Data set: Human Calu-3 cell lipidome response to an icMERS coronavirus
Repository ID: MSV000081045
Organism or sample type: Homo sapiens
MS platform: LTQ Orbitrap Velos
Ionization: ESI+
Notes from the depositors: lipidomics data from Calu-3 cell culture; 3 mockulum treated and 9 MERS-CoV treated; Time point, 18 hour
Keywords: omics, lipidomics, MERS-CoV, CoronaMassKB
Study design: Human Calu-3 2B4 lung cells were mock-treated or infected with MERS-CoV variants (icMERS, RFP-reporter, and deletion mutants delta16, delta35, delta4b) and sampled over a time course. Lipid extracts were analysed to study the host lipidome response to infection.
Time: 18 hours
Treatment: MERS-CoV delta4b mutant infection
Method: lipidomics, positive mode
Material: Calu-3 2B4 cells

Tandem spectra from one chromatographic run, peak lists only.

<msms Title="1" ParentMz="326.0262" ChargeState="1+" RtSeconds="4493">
<mz>215.0258 222.9945 223.9785 224.9788 233.0363 248.9730 251.0467 266.0052 266.9893</mz>
<height>0.01 0.03 0.02 0.36 0.03 0.01 0.02 0.41 1.00</height>
</msms>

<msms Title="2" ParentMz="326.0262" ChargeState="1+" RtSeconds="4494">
<mz>111.0426 251.1820 264.9370 266.0246 267.0591 290.2753 291.2065 307.3329 308.2578 309.2233</mz>
<height>0.08 0.14 0.10 0.40 0.22 0.07 0.14 0.22 1.00 0.23</height>
</msms>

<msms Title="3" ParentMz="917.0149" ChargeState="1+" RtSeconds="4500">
<mz>295.2770 609.0238 857.0619 857.7808 859.0245 882.0837 898.9667 900.1000 900.9702 908.5256</mz>
<height>0.06 0.08 0.06 0.07 0.09 0.15 0.68 1.00 0.07 0.08</height>
</msms>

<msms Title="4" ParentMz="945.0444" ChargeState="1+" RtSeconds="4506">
<mz>209.1366 225.0224 782.5883 868.8823 884.6593 887.0838 909.9987 926.2669 927.1533 928.0112</mz>
<height>0.05 0.04 0.09 0.04 0.06 0.04 0.05 0.11 0.28 1.00</height>
</msms>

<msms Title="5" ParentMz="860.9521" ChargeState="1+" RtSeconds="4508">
<mz>307.3220 366.1283 563.6504 591.4160 800.7319 815.0684 819.1543 842.9366 843.9794 844.9388</mz>
<height>0.03 0.04 0.03 0.05 0.04 0.04 0.03 0.31 1.00 0.03</height>
</msms>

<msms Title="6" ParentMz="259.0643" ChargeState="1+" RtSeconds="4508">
<mz>91.0795 114.9132 156.9596 162.0851 181.9243 199.1221 217.0178 229.0153 243.0483 259.0651</mz>
<height>0.02 0.04 0.05 0.02 0.02 0.03 0.11 0.02 0.02 1.00</height>
</msms>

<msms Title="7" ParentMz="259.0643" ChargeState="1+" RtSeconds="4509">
<mz>108.1050 123.1332 145.0880 171.2081 199.1353 201.1813 217.1494 231.2097 241.1646 242.2563</mz>
<height>0.14 0.21 0.14 0.17 1.00 0.30 0.21 0.30 0.41 0.81</height>
</msms>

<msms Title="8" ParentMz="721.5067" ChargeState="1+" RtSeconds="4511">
<mz>184.0731 185.0768 282.3152 300.3214 310.3458 356.3874 413.1425 520.6010 541.0776 651.4976</mz>
<height>1.00 0.08 0.09 0.07 0.12 0.13 0.06 0.07 0.07 0.08</height>
</msms>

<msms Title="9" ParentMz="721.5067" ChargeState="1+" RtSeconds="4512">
<mz>184.1046 272.3174 273.3197 340.4219 632.8266 663.5643 665.4940 702.8524 703.8024 704.8937</mz>
<height>0.33 0.51 0.38 0.29 0.34 0.31 0.23 0.53 1.00 0.42</height>
</msms>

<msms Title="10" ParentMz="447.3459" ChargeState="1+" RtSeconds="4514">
<mz>85.0359 99.0395 141.0502 148.9633 289.0977 307.1926 429.3551 431.1729</mz>
<height>0.22 0.19 0.82 0.06 1.00 0.38 0.04 0.01</height>
</msms>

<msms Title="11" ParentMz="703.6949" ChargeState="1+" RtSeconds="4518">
<mz>183.9911 364.3681 365.2926 419.4653 639.3191 643.6016 645.6237 676.2054 685.6238 686.5347</mz>
<height>0.35 0.59 0.34 0.43 0.12 0.18 0.22 0.09 1.00 0.37</height>
</msms>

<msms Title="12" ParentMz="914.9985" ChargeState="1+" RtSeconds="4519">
<mz>92.9008 117.1010 148.8195 184.0722 212.0707 636.5497 716.6257</mz>
<height>0.86 0.79 0.72 1.00 0.96 0.72 0.87</height>
</msms>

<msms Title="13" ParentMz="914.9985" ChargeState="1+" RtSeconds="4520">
<mz>547.8190 603.7755 604.7443 636.9567 854.8807 855.8154 879.0312 880.1597 897.0090 898.0544</mz>
<height>0.06 0.09 0.06 0.05 0.06 0.04 0.20 0.16 0.55 1.00</height>
</msms>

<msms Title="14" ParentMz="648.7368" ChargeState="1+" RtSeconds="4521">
<mz>647.7251 648.3685 648.4650 648.5184 648.7374 648.9677</mz>
<height>0.10 0.01 0.01 0.01 1.00 0.01</height>
</msms>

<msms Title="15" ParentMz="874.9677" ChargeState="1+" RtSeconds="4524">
<mz>575.5471 577.6268 590.7302 603.6562 618.9583 815.8812 838.9448 846.8873 857.1458 857.9792</mz>
<height>0.18 0.09 0.06 0.15 0.09 0.06 0.13 0.14 0.95 1.00</height>
</msms>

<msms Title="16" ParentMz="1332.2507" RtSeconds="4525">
<mz>666.9042 1011.1354 1118.1339 1272.3391 1273.5148 1275.4364 1302.8915 1313.6544 1314.8225 1315.6935</mz>
<height>0.25 0.13 0.12 0.41 0.12 0.13 0.20 0.31 1.00 0.15</height>
</msms>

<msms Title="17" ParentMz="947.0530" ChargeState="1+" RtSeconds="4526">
<mz>356.3941 591.8141 666.7905 673.7625 886.8156 901.4203 921.5432 927.7233 928.8619 929.9476</mz>
<height>0.08 0.07 0.04 0.05 0.06 0.04 0.08 0.05 0.26 1.00</height>
</msms>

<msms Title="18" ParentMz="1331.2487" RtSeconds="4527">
<mz>665.7817 742.8475 886.1326 1184.0786 1253.1686 1272.2275 1277.6909 1283.5052 1313.3914 1314.3652</mz>
<height>0.89 0.34 0.34 0.55 0.34 0.52 0.35 0.51 0.88 1.00</height>
</msms>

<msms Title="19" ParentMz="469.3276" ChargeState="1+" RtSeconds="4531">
<mz>213.0540 329.2388 381.3085 395.4709 409.3133 411.3820 427.1612 433.3795 451.4204 452.3759</mz>
<height>0.16 0.47 0.11 0.12 0.30 0.26 0.19 0.23 1.00 0.52</height>
</msms>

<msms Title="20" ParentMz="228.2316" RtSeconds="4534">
<mz>128.0844 129.1685 168.1077 169.1738 170.1496 171.1571 182.1660 200.1871 210.2533 211.1692</mz>
<height>1.00 0.11 0.37 0.15 0.61 0.32 0.63 0.11 0.53 0.97</height>
</msms>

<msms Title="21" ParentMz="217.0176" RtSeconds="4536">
<mz>111.0168 114.1386 141.0621 155.0019 157.1249 173.1380 175.0484 189.0933 199.1205 200.2014</mz>
<height>0.06 0.06 0.06 0.52 1.00 0.66 0.14 0.19 0.61 0.05</height>
</msms>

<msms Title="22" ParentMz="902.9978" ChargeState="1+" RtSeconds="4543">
<mz>590.8189 591.7071 603.6436 605.5786 646.9496 843.5248 844.3573 868.0380 885.0533 886.0350</mz>
<height>0.11 0.14 0.43 0.04 0.04 0.10 0.08 0.05 0.40 1.00</height>
</msms>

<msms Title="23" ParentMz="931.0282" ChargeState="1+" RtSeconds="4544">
<mz>603.7103 618.8066 619.8583 631.6755 646.8080 647.9313 675.1423 896.1118 913.1852 914.1430</mz>
<height>0.15 0.28 0.11 0.24 0.16 0.12 0.06 0.12 0.79 1.00</height>
</msms>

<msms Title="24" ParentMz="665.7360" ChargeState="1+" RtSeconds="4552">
<mz>338.3839 352.4006 353.4119 553.3846 577.7906 608.3702 609.4629 646.8087 647.7955 648.7919</mz>
<height>0.09 0.39 0.25 0.14 0.17 0.19 0.87 0.87 1.00 0.35</height>
</msms>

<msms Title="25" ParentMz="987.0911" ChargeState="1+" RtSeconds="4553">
<mz>294.3177 603.7755 687.8024 761.5201 769.9194 913.1092 927.0198 969.1399 970.2819 978.2809</mz>
<height>0.15 0.20 0.16 0.13 0.20 0.12 0.50 1.00 0.78 0.26</height>
</msms>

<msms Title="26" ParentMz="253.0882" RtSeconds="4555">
<mz>115.0497 169.0122 192.9367 195.0408 196.1732 207.1490 210.9938 217.2480 235.1208 236.2290</mz>
<height>0.07 0.07 0.86 0.28 0.10 0.11 1.00 0.12 0.84 0.24</height>
</msms>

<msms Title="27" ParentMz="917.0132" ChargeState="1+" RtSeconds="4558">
<mz>603.5841 617.6556 845.5858 856.7319 881.0247 882.0395 882.8149 898.4812 899.2084 900.0905</mz>
<height>0.17 0.21 0.13 0.18 0.13 0.26 0.14 0.27 0.41 1.00</height>
</msms>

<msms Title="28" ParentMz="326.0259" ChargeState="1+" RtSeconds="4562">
<mz>133.8580 137.1273 183.2057 193.0535 266.2024 267.0803 280.3129 283.7084 308.3080 309.3101</mz>
<height>0.11 0.10 0.12 0.10 0.54 0.37 0.24 0.12 1.00 0.55</height>
</msms>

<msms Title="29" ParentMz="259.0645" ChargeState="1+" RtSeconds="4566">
<mz>129.0875 131.0703 177.0710 185.0940 198.9954 216.1307 217.1294 231.1973 241.1619 242.1545</mz>
<height>0.09 0.14 0.08 0.18 0.16 0.11 0.15 0.11 1.00 0.28</height>
</msms>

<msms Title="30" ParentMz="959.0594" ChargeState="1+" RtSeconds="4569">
<mz>632.8744 646.7873 647.8278 941.0669 942.0966</mz>
<height>0.07 0.56 0.28 0.86 1.00</height>
</msms>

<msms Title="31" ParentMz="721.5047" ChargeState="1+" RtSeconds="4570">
<mz>124.9980 149.1201 184.0735 185.0788 338.3763 346.7662 356.3884 357.3923 450.0697 658.0038</mz>
<height>0.04 0.04 0.53 0.05 0.08 0.05 1.00 0.28 0.04 0.05</height>
</msms>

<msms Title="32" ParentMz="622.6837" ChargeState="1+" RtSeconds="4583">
<mz>267.3209 298.3633 323.3196 562.4039 565.3700 566.4352 567.4632 586.6729 604.7031 605.7009</mz>
<height>0.03 0.05 0.04 0.03 0.06 0.05 0.16 0.04 1.00 0.46</height>
</msms>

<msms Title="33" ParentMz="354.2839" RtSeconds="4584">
<mz>102.9983 174.9932 182.1172 267.0719 294.1775 295.2132 312.3265 318.3349 336.3183 337.2757</mz>
<height>1.00 0.56 0.02 0.02 0.05 0.02 0.02 0.03 0.27 0.33</height>
</msms>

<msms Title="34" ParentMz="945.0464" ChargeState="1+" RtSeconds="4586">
<mz>570.0678 609.3029 620.5576 701.7153 754.2969 783.7392 926.0605 926.8506 927.9523 928.8029</mz>
<height>0.05 0.09 0.04 0.06 0.04 0.04 0.04 0.28 1.00 0.04</height>
</msms>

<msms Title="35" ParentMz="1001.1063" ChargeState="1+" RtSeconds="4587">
<mz>266.2253 505.6167 520.6603 669.8026 704.9513 796.7628 917.0131 941.1160 983.0599 984.1390</mz>
<height>0.10 0.11 0.11 0.19 0.11 0.14 0.14 0.09 0.71 1.00</height>
</msms>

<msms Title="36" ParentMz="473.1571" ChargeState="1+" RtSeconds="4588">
<mz>194.9632 237.0535 413.2628 415.3796 417.3512 437.3419 454.5250 455.4334 456.3703 464.7895</mz>
<height>0.05 1.00 0.10 0.06 0.78 0.04 0.08 0.18 0.08 0.06</height>
</msms>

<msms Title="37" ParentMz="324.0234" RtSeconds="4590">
<mz>127.1505 180.1603 263.2098 264.1025 265.1076 282.1015 296.3075 305.3088 306.2435 307.3058</mz>
<height>0.16 0.11 0.20 0.48 0.28 0.13 0.12 0.14 1.00 0.33</height>
</msms>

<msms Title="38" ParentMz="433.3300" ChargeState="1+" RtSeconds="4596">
<mz>85.0581 127.0480 141.1393 275.1404 289.2271 293.1647 307.2926 321.0237 415.4437 416.3829</mz>
<height>0.32 0.59 0.72 0.85 1.00 0.46 0.31 0.40 0.77 0.46</height>
</msms>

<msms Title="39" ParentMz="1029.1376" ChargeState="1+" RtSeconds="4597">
<mz>405.2263 505.2752 676.5584 867.4476 953.1048 971.1332 994.2139 1011.1898 1012.0751 1029.1406</mz>
<height>0.12 0.10 0.11 0.18 0.14 0.11 0.17 0.45 1.00 0.74</height>
</msms>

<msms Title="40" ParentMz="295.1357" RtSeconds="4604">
<mz>123.0805 123.1169 178.9733 179.0280 180.9166 207.0997 221.1170 235.0366 251.1790 277.1968</mz>
<height>0.68 0.42 1.00 0.47 0.49 0.42 0.47 0.53 0.39 0.65</height>
</msms>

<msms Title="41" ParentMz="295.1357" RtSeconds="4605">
<mz>177.0751 221.2259 235.1476 237.0665 239.1208 249.3012 253.1451 259.2287 277.1576 278.1858</mz>
<height>0.08 0.12 0.13 0.11 0.07 0.08 0.11 0.08 1.00 0.11</height>
</msms>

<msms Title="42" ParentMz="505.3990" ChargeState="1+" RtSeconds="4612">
<mz>319.2049 419.8280 445.4364 447.4451 449.5301 463.1941 478.5258 487.4994 488.4787 497.0279</mz>
<height>0.11 0.06 0.27 0.13 0.07 0.08 0.08 1.00 0.19 0.12</height>
</msms>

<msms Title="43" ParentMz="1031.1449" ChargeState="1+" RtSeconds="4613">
<mz>732.6256 750.9427 801.0294 825.8536 899.1255 913.1179 987.9474 995.3876 1012.9393 1014.1649</mz>
<height>0.28 0.22 0.23 0.24 0.23 0.29 0.25 0.28 1.00 0.92</height>
</msms>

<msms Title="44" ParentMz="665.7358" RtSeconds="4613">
<mz>352.3935 353.3968 356.3877 357.3908 496.2686 497.2720 646.7220 647.7259 665.7350</mz>
<height>0.19 0.06 0.02 0.01 0.01 0.01 0.07 0.06 1.00</height>
</msms>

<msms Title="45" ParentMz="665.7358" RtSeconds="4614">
<mz>352.4355 552.5745 553.4133 605.6793 608.4224 609.4833 610.5648 646.9016 647.8390 648.8822</mz>
<height>0.17 0.06 0.15 0.03 0.22 1.00 0.04 0.35 0.60 0.22</height>
</msms>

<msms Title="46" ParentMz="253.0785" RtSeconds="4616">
<mz>150.9858 169.0671 193.0205 195.0646 197.2044 207.2283 211.0377 217.1570 235.2259 236.2917</mz>
<height>0.06 0.10 0.58 0.14 0.06 0.06 1.00 0.13 0.77 0.17</height>
</msms>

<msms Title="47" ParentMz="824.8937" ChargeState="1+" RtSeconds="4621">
<mz>184.0735 824.8927</mz>
<height>0.01 1.00</height>
</msms>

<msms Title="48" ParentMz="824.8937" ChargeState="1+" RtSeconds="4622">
<mz>537.6223 551.6563 558.7097 765.7737 806.9389 808.0040</mz>
<height>0.23 1.00 0.23 0.36 0.25 0.27</height>
</msms>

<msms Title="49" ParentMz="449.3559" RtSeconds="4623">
<mz>85.0806 141.1464 142.1412 290.1907 291.1918 309.2745 389.3426 431.3293 432.3409 440.6972</mz>
<height>0.18 0.43 0.36 0.59 0.44 0.28 0.27 1.00 0.17 0.12</height>
</msms>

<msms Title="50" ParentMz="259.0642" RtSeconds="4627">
<mz>95.0961 159.0366 189.1843 199.8567 203.2516 211.1592 225.1469 240.1735 241.2488 242.1527</mz>
<height>0.14 0.10 0.11 0.19 0.39 0.12 0.17 0.22 0.38 1.00</height>
</msms>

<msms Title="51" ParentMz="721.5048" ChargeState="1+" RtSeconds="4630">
<mz>183.9794 548.7068 550.7368 636.2883 661.6825 663.5667 702.7639 703.6534 704.3954 705.3469</mz>
<height>0.50 0.28 0.42 0.23 0.68 0.27 0.53 1.00 0.49 0.34</height>
</msms>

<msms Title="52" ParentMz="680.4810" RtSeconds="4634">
<mz>338.4046 567.1409 568.5310 620.6185 623.4880 624.4228 637.3665 645.1152 662.6850 663.6572</mz>
<height>0.14 0.10 0.13 0.23 0.19 0.45 0.10 0.15 1.00 0.28</height>
</msms>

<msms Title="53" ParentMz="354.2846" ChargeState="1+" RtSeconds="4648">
<mz>103.0125 168.1853 175.0965 280.2854 281.2984 294.2591 296.2562 319.3159 336.3453 337.3005</mz>
<height>1.00 0.02 0.56 0.02 0.02 0.04 0.03 0.03 0.24 0.31</height>
</msms>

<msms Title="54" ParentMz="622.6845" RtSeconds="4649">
<mz>511.4012 545.3354 562.5483 564.5056 565.3694 566.2271 567.5244 587.6471 604.6622 605.6398</mz>
<height>0.06 0.04 0.10 0.04 0.07 0.05 0.17 0.10 1.00 0.48</height>
</msms>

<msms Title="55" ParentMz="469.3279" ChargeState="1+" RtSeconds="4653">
<mz>239.2116 329.2381 330.1570 409.3198 410.3376 425.3243 433.4706 450.7944 451.5522 452.4751</mz>
<height>0.10 1.00 0.14 0.44 0.12 0.11 0.09 0.20 0.71 0.39</height>
</msms>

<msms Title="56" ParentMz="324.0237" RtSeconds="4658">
<mz>151.0492 179.9287 206.2212 264.1473 265.0684 265.9325 280.9538 282.0368 306.2750 307.2904</mz>
<height>0.11 0.28 0.14 0.54 0.29 0.12 0.11 0.11 1.00 0.30</height>
</msms>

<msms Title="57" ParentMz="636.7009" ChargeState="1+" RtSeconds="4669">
<mz>576.6241 581.4739 618.7804 619.8022</mz>
<height>0.07 0.07 1.00 0.56</height>
</msms>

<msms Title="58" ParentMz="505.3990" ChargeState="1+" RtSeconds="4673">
<mz>417.4653 445.3563 447.3571 459.4691 461.2938 463.4772 487.4771 488.4877 496.8149 497.5609</mz>
<height>0.11 0.14 0.09 0.08 0.07 0.07 1.00 0.25 0.33 0.07</height>
</msms>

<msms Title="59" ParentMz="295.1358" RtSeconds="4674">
<mz>177.1298 179.0784 193.2242 235.1254 237.1292 249.1599 253.1461 259.1320 277.2294 278.2583</mz>
<height>0.08 0.15 0.10 0.13 0.20 0.10 0.07 0.09 1.00 0.28</height>
</msms>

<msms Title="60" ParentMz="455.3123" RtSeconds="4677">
<mz>315.2694 373.2119 381.1111 395.3123 397.1891 413.3484 419.1973 437.4992 438.3839 455.3086</mz>
<height>0.13 0.13 0.21 0.34 0.29 0.10 0.12 1.00 0.19 0.73</height>
</msms>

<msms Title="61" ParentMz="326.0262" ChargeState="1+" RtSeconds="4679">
<mz>222.9937 223.9781 224.9787 233.0356 248.9727 266.0051 266.9892</mz>
<height>0.03 0.03 0.34 0.02 0.02 0.40 1.00</height>
</msms>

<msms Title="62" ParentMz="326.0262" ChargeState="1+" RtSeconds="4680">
<mz>214.0426 229.2778 244.1195 266.0646 267.0141 268.0298 283.1960 307.3476 308.1973 309.1731</mz>
<height>0.12 0.10 0.11 0.67 0.36 0.13 0.09 0.22 1.00 0.29</height>
</msms>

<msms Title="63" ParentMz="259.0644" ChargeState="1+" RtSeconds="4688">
<mz>112.0633 159.0792 190.0829 199.1250 213.1605 215.2097 217.1008 228.9892 241.1973 242.2144</mz>
<height>0.21 0.10 0.11 0.52 0.15 0.24 0.13 0.10 0.75 1.00</height>
</msms>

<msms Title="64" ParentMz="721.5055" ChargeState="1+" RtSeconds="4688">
<mz>95.9909 138.8838 162.8287 184.0730 253.2477 269.1372 367.8602 402.3586 579.5484 598.8159</mz>
<height>0.06 0.06 0.07 1.00 0.07 0.06 0.07 0.06 0.06 0.07</height>
</msms>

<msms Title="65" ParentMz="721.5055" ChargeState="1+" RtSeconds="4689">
<mz>184.1397 596.7809 647.6877 661.1722 661.7767 686.6876 702.6802 703.6934 704.6924 705.5980</mz>
<height>0.32 0.20 0.25 0.28 0.34 0.23 0.34 1.00 0.26 0.20</height>
</msms>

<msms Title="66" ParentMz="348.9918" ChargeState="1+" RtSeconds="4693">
<mz>191.1345 195.1922 235.1764 267.1801 277.2557 289.1877 291.3027 307.2302 331.2686 340.1745</mz>
<height>0.10 0.11 0.11 0.13 0.14 0.14 0.12 0.19 1.00 0.13</height>
</msms>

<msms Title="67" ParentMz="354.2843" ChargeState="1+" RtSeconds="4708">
<mz>102.9962 175.0308 267.1238 269.1598 294.0439 296.2117 308.1966 319.2847 336.2878 337.2526</mz>
<height>1.00 0.60 0.04 0.03 0.07 0.04 0.03 0.03 0.30 0.37</height>
</msms>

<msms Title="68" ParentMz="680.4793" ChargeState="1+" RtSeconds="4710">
<mz>498.5338 595.2630 609.5388 620.6897 622.7997 624.5135 645.4545 661.9741 662.6358 663.5461</mz>
<height>0.09 0.29 0.09 0.19 0.10 0.55 0.10 0.30 1.00 0.55</height>
</msms>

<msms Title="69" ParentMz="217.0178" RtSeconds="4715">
<mz>59.0749 87.1155 129.0553 133.1250 146.8524 155.1377 157.1183 158.0464 173.0618 199.1238</mz>
<height>0.14 0.04 0.06 0.10 0.06 0.26 1.00 0.07 0.46 0.45</height>
</msms>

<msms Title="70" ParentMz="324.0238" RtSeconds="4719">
<mz>180.1293 262.2568 264.1160 265.1655 266.1328 281.2697 282.1502 296.2938 306.2495 307.2478</mz>
<height>0.36 0.12 0.57 0.25 0.17 0.15 0.17 0.12 1.00 0.43</height>
</msms>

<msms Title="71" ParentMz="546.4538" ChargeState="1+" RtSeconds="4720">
<mz>447.3730 458.4296 461.2777 470.2936 488.2433 528.5250 529.4279 530.4731 536.8089 537.8242</mz>
<height>0.26 0.07 0.06 0.06 0.09 0.45 1.00 0.06 0.06 0.06</height>
</msms>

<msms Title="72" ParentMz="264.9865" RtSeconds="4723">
<mz>95.0853 97.1009 109.1009 135.1169 221.9925 222.9769 223.9781 224.9789 247.2423 264.9869</mz>
<height>0.04 0.04 0.04 0.04 0.07 1.00 0.77 0.26 0.14 0.78</height>
</msms>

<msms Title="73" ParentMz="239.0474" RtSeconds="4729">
<mz>123.1332 133.1329 179.0486 179.9793 181.1818 182.1778 193.1632 196.1055 196.9843 221.2381</mz>
<height>0.09 0.11 1.00 0.08 0.12 0.08 0.13 0.26 0.54 0.77</height>
</msms>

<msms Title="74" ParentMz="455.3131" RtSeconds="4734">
<mz>239.0669 325.3312 367.2271 371.1686 381.2646 395.2529 397.3075 413.2912 437.4205 438.4034</mz>
<height>0.13 0.14 0.18 0.21 0.15 0.41 0.22 0.12 1.00 0.28</height>
</msms>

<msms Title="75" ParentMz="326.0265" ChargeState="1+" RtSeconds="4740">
<mz>222.9935 223.9780 224.9790 233.0366 248.9742 251.0472 266.0054 266.9895 285.0010</mz>
<height>0.03 0.03 0.34 0.01 0.02 0.01 0.43 1.00 0.01</height>
</msms>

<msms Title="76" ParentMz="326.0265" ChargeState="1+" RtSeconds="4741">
<mz>219.1098 240.2424 243.9818 251.0183 256.9479 265.9894 267.0706 268.0642 308.3570 309.2266</mz>
<height>0.06 0.06 0.09 0.09 0.08 0.65 0.23 0.06 1.00 0.21</height>
</msms>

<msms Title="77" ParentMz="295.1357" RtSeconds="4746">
<mz>123.1638 179.1433 221.1686 233.2359 237.1835 249.1573 253.1921 259.2204 277.2415 278.1996</mz>
<height>0.23 0.12 0.18 0.08 0.14 0.11 0.06 0.16 1.00 0.12</height>
</msms>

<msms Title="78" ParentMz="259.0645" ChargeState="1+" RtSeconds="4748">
<mz>145.0175 149.0724 156.9718 175.1331 199.1176 202.8225 215.9491 216.9289 241.1366 242.1869</mz>
<height>0.13 0.37 0.16 0.21 0.12 0.12 0.21 0.33 1.00 0.17</height>
</msms>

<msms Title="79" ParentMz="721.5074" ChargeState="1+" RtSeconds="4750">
<mz>183.9795 483.4528 661.4230 662.9492 663.5569 676.8679 685.8944 702.7469 703.6427 704.8593</mz>
<height>0.17 0.21 0.45 0.14 0.20 0.14 0.21 0.18 1.00 0.29</height>
</msms>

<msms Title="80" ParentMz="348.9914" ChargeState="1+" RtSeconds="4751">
<mz>208.0862 247.2591 288.9825 291.1905 303.2921 305.2300 313.2678 321.3802 331.3907 332.3788</mz>
<height>0.10 0.11 0.30 0.28 0.14 0.16 0.39 0.12 1.00 0.25</height>
</msms>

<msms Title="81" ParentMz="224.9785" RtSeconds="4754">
<mz>109.0342 124.1440 164.1234 165.0967 179.1580 182.1183 183.0535 197.1231 207.1055 208.1010</mz>
<height>0.05 0.07 0.07 0.18 0.14 0.06 0.18 0.06 1.00 0.09</height>
</msms>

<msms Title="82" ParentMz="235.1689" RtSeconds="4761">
<mz>114.9522 116.9677 130.9839 132.9628 156.9992 175.0103 179.1065 193.0204 217.1952 235.1688</mz>
<height>0.03 0.01 0.01 0.10 0.08 0.01 0.06 0.32 0.01 1.00</height>
</msms>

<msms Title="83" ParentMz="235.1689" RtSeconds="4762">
<mz>109.1162 115.0349 157.1673 175.0557 177.0051 189.2279 192.9629 194.0416 217.1734 218.1765</mz>
<height>0.05 0.07 0.05 0.17 0.06 0.12 1.00 0.14 0.77 0.19</height>
</msms>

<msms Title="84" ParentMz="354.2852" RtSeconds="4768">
<mz>102.9935 175.0306 266.2175 267.2503 273.1856 294.2237 296.1670 319.2676 336.3045 337.2758</mz>
<height>1.00 0.59 0.05 0.03 0.04 0.10 0.07 0.04 0.28 0.35</height>
</msms>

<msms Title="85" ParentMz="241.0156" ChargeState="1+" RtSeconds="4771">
<mz>177.2190 180.9929 182.0204 195.1206 196.1617 199.1784 205.0929 209.2570 223.1554 224.1682</mz>
<height>0.03 1.00 0.65 0.06 0.03 0.13 0.11 0.04 0.90 0.06</height>
</msms>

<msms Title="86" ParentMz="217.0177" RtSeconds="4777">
<mz>129.9637 148.9413 155.1570 157.0240 158.0646 161.1191 173.0971 175.1307 199.0992 200.0123</mz>
<height>0.13 0.13 0.65 1.00 0.39 0.14 0.91 0.13 0.71 0.10</height>
</msms>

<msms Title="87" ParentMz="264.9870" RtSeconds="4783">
<mz>95.0852 97.1008 109.1009 135.1167 221.9926 222.9767 223.9779 224.9788 247.2420 264.9867</mz>
<height>0.03 0.04 0.03 0.03 0.09 1.00 0.76 0.25 0.13 0.78</height>
</msms>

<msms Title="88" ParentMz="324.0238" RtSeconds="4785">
<mz>164.0051 222.9768 223.9771 238.9990 264.0030 264.9870 265.9887 306.1688</mz>
<height>0.01 0.18 0.01 0.02 0.42 1.00 0.02 0.02</height>
</msms>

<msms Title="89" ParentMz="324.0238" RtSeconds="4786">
<mz>163.1444 236.1345 265.0956 266.1488 282.3450 288.2650 289.3040 305.3141 306.2693 307.2315</mz>
<height>0.07 0.08 0.25 0.10 0.13 0.07 0.10 0.27 1.00 0.19</height>
</msms>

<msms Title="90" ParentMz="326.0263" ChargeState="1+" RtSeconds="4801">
<mz>171.0423 265.9828 267.0759 268.1733 281.2418 282.1906 284.0934 290.3198 308.1895 309.1929</mz>
<height>0.12 0.82 0.23 0.14 0.13 0.11 0.09 0.22 1.00 0.22</height>
</msms>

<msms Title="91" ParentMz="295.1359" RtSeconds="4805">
<mz>138.0000 149.1326 162.0000 178.9727 179.0264 198.1143 207.0982 237.1078 277.1397 277.2119</mz>
<height>0.61 0.33 0.34 0.62 1.00 0.26 0.91 0.28 0.52 0.76</height>
</msms>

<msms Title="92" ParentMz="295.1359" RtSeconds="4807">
<mz>123.0408 157.0449 179.1004 207.2228 235.1943 237.1444 253.2430 259.2280 277.2585 278.2396</mz>
<height>0.14 0.09 0.09 0.07 0.20 0.21 0.07 0.11 1.00 0.20</height>
</msms>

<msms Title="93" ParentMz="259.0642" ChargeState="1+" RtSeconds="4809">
<mz>112.9655 128.9960 137.8375 170.1923 176.9970 199.0787 217.1400 223.1488 241.1566 242.1738</mz>
<height>0.21 0.30 0.25 0.16 0.24 1.00 0.96 0.12 0.58 0.61</height>
</msms>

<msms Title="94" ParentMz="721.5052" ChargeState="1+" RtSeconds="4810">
<mz>437.3000 503.7324 637.2263 647.6016 660.1658 661.2782 663.4376 685.6667 703.7265 704.7686</mz>
<height>0.23 0.25 0.28 0.25 0.24 0.85 0.24 0.35 1.00 0.40</height>
</msms>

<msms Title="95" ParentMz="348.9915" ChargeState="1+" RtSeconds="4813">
<mz>177.1930 261.1922 267.0555 287.2657 289.2267 290.9082 303.2804 313.1472 331.2823 332.2805</mz>
<height>0.09 0.12 0.17 0.14 0.41 0.26 0.07 0.07 1.00 0.25</height>
</msms>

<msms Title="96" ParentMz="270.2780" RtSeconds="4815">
<mz>167.9923 184.9532 188.0879 210.0666 212.2580 214.2229 228.0689 235.1481 252.1566 253.2323</mz>
<height>0.13 0.12 0.10 0.31 0.17 0.11 0.12 0.18 1.00 0.71</height>
</msms>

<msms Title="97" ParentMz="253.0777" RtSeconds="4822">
<mz>169.0186 179.0526 193.0064 196.1850 207.2244 210.1465 211.0097 217.2392 235.1489 236.1668</mz>
<height>0.09 0.08 0.85 0.14 0.16 0.08 1.00 0.11 0.84 0.10</height>
</msms>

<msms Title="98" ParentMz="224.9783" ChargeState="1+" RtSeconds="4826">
<mz>111.1384 151.0712 165.1308 179.2062 183.1422 184.0060 189.1998 197.2350 207.0836 208.1801</mz>
<height>0.08 0.12 0.15 0.26 0.18 0.13 0.08 0.15 1.00 0.16</height>
</msms>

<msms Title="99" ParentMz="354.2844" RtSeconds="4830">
<mz>103.0117 136.9966 175.0555 269.9156 294.2303 296.2196 297.2495 318.2941 336.3541 337.3066</mz>
<height>1.00 0.03 0.63 0.02 0.03 0.03 0.04 0.04 0.35 0.44</height>
</msms>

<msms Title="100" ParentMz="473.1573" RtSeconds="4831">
<mz>195.0921 237.0821 388.2944 413.4022 415.2998 416.4325 417.3154 437.3848 455.4579 456.4905</mz>
<height>0.04 0.73 0.06 0.13 0.08 0.05 1.00 0.04 0.16 0.09</height>
</msms>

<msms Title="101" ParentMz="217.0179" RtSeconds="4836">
<mz>114.1348 115.0734 155.1528 157.0552 158.0172 161.0975 173.0709 180.9853 189.1022 199.1514</mz>
<height>0.11 0.11 0.42 0.63 0.15 0.23 0.47 0.14 0.35 1.00</height>
</msms>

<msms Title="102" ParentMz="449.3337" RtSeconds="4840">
<mz>123.1465 128.0166 132.0097 149.0232 150.0265 179.0257 245.0861 426.4358</mz>
<height>0.47 0.55 0.44 1.00 0.77 0.70 0.46 0.45</height>
</msms>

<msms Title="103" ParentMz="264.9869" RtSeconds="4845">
<mz>95.0853 97.1010 109.1006 135.1171 221.9925 222.9767 223.9780 224.9788 247.2421 264.9868</mz>
<height>0.05 0.04 0.03 0.03 0.07 1.00 0.75 0.27 0.11 0.57</height>
</msms>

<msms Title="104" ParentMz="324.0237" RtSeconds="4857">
<mz>180.0633 246.1089 263.9233 264.9420 266.1985 282.2842 288.1731 305.3397 306.3177 307.1534</mz>
<height>0.23 0.12 0.79 0.37 0.28 0.16 0.18 0.24 1.00 0.63</height>
</msms>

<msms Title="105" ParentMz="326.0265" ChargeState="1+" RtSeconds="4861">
<mz>222.9931 223.9778 224.9787 233.0356 248.9740 266.0053 266.9893</mz>
<height>0.02 0.04 0.35 0.01 0.01 0.41 1.00</height>
</msms>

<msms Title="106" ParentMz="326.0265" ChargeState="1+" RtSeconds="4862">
<mz>236.0988 266.0774 267.0670 268.0605 284.1494 290.2313 298.1554 307.3438 308.2953 309.2738</mz>
<height>0.15 0.76 0.32 0.21 0.20 0.13 0.16 0.32 1.00 0.53</height>
</msms>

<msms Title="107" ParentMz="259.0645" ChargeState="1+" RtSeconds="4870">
<mz>171.0884 179.0677 189.1835 199.0902 213.0824 215.0948 217.1350 240.2141 241.0741 242.2133</mz>
<height>0.31 0.30 0.38 0.30 0.85 0.39 1.00 0.44 0.62 0.79</height>
</msms>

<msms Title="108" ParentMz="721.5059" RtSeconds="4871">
<mz>397.4115 551.4343 599.5087 637.2270 647.5594 661.6944 663.5788 685.4570 703.6014 704.6351</mz>
<height>0.18 0.18 0.15 0.18 0.17 0.59 0.19 0.22 1.00 0.45</height>
</msms>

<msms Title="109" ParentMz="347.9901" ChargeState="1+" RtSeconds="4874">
<mz>177.1355 267.1108 289.1418 290.2797 305.1792 307.2848 313.3474 321.2982 331.1435 332.1812</mz>
<height>0.13 0.29 0.23 0.12 0.17 0.10 0.10 0.11 1.00 0.12</height>
</msms>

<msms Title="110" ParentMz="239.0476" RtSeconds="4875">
<mz>116.9678 117.9712 138.0004 162.0005 179.0269 180.9950 182.1539 195.0365 196.0395 197.0408</mz>
<height>0.40 0.12 0.54 0.27 0.86 0.40 0.18 0.10 0.49 1.00</height>
</msms>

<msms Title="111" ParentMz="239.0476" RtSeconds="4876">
<mz>133.0354 137.0339 179.0168 181.0217 183.0924 196.0993 196.9979 203.2016 221.1584 222.1640</mz>
<height>0.08 0.07 0.93 0.19 0.08 0.32 0.50 0.08 1.00 0.24</height>
</msms>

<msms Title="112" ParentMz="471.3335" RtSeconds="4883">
<mz>270.3276 330.2305 331.3768 386.2602 397.2562 411.2739 413.3575 427.3741 453.4570 454.4990</mz>
<height>0.20 0.16 0.15 0.32 0.15 0.48 0.50 0.14 1.00 0.26</height>
</msms>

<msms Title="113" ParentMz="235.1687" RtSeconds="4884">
<mz>119.1332 127.0568 138.1226 177.1889 179.0813 189.0600 193.0085 199.1879 207.0830 217.2058</mz>
<height>0.12 0.13 0.12 0.35 0.08 0.11 1.00 0.11 0.09 0.80</height>
</msms>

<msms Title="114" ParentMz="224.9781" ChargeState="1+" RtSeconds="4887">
<mz>151.1071 165.1262 168.1409 179.1409 181.0465 183.0652 184.0025 189.1425 207.1348 208.2207</mz>
<height>0.07 0.13 0.10 0.20 0.08 0.22 0.07 0.12 1.00 0.17</height>
</msms>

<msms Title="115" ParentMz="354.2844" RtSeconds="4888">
<mz>102.9994 175.0259 269.1014 270.0547 294.0396 295.0748 297.1391 319.0474 336.2629 337.2577</mz>
<height>1.00 0.66 0.02 0.03 0.04 0.03 0.05 0.03 0.25 0.33</height>
</msms>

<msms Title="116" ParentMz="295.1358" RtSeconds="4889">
<mz>125.1142 193.0818 221.1985 235.1545 237.1723 249.2527 259.2572 267.2682 277.2278 278.2517</mz>
<height>0.06 0.07 0.12 0.19 0.13 0.14 0.11 0.10 1.00 0.13</height>
</msms>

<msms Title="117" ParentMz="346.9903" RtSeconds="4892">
<mz>163.0414 209.1997 247.0393 259.1992 262.1181 287.0588 289.1801 301.2546 311.1114 329.1800</mz>
<height>0.08 0.08 0.11 0.19 0.12 0.48 0.10 0.20 0.09 1.00</height>
</msms>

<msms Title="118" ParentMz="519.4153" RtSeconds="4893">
<mz>255.1913 311.2264 387.2741 435.0216 438.3329 445.2727 459.4009 461.3872 501.4675 502.4103</mz>
<height>0.07 0.06 0.06 0.06 0.07 0.06 0.45 0.17 1.00 0.18</height>
</msms>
